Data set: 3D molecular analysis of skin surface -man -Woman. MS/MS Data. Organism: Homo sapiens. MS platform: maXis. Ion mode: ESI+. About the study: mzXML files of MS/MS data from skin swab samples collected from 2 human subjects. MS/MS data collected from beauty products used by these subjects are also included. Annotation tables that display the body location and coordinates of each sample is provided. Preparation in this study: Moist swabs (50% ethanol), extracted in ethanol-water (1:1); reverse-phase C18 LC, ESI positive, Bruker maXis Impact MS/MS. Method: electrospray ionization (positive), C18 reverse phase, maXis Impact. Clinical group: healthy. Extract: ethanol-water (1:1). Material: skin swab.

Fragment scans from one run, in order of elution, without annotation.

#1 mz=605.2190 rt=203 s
++++ (over 50%)	605.2221
+++ (20 to 50%)	365.1479	603.2087
++ (5 to 20%)	251.1117	265.1517	359.1974	434.1533	511.2355	591.3663	593.3762

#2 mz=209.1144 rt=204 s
++++ (over 50%)	209.1143
+++ (20 to 50%)	105.0730	121.0978	123.1146	130.9653	134.0998	181.0834	191.1480	193.1202	207.1118

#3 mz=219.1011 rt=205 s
++++ (over 50%)	219.1004
+++ (20 to 50%)	125.9844	133.0656	143.0678	157.0640	162.1203	174.0633	199.9510	217.1035	217.2056

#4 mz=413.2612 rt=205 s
++++ (over 50%)	413.2660
+++ (20 to 50%)	164.0392	195.2257	197.0375	221.1452	243.9816	273.1022	301.1404	363.7422	398.3305

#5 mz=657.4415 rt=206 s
++++ (over 50%)	265.1375	267.1607
+++ (20 to 50%)	268.1603	311.1201	369.2251	383.2033	413.2564	440.1375	445.0700
++ (5 to 20%)	343.0940

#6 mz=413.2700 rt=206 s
++++ (over 50%)	154.0654	189.0126	233.0792	289.3557	299.1161	317.2340	334.0924	342.2395	377.2309	411.1927

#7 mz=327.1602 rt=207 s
++++ (over 50%)	129.0728	137.0640	228.0624	267.2661	285.2783	285.3105	286.2799	291.1596	303.2784	325.1642

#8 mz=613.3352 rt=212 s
++++ (over 50%)	613.3406
+++ (20 to 50%)	180.2328	215.0784	281.2637	353.1931	363.1656	387.1644	395.1591	598.4005
++ (5 to 20%)	247.0911

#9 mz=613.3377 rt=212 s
++++ (over 50%)	613.3398
++ (5 to 20%)	157.1114	264.0575	295.1840	307.1412	369.2309	411.9145	429.2653	451.1750	473.1493

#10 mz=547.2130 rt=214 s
++++ (over 50%)	547.2100
+++ (20 to 50%)	201.0558	267.1548	294.1796	371.1245	545.1870
++ (5 to 20%)	282.0887	406.1343	453.2534	477.2844

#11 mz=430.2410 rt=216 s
++++ (over 50%)	430.2414
+++ (20 to 50%)	111.0854	124.1171	195.1034	216.1213	243.0746	267.1570	273.1384	380.1897	428.2433

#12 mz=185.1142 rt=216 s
++++ (over 50%)	185.1181
+++ (20 to 50%)	81.9430	113.9630	126.1006	144.0074	149.0935	150.1013	163.1076	166.1311	183.0601
